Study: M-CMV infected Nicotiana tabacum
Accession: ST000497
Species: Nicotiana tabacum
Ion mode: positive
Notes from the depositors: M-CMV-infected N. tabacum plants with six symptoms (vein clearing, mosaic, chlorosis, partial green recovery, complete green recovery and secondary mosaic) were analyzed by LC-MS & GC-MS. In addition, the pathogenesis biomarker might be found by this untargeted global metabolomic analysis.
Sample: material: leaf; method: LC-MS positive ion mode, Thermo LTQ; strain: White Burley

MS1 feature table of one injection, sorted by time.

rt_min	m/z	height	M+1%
6.25	773.8	3.0e5	50
6.25	742.4	1.1e5	36
6.25	890.5	8.3e4	-
6.26	767.8	1.3e5	-
6.26	160.9	7.4e4	-
6.26	764.4	7.0e4	51
6.28	768.4	5.9e5	47
6.28	780.7	2.1e5	46
6.30	880.2	8.8e4	49
6.30	882.3	7.3e4	38
6.33	198.9	8.5e4	-
6.37	182.0	9.9e4	-
6.38	96.7	9.7e5	4
6.38	95.9	1.8e5	-
6.38	195.8	2.2e5	-
6.41	95.6	8.7e4	-
6.45	116.0	9.1e4	-
6.46	180.1	9.2e4	-
6.47	198.0	8.1e4	-
6.52	96.1	1.9e5	-
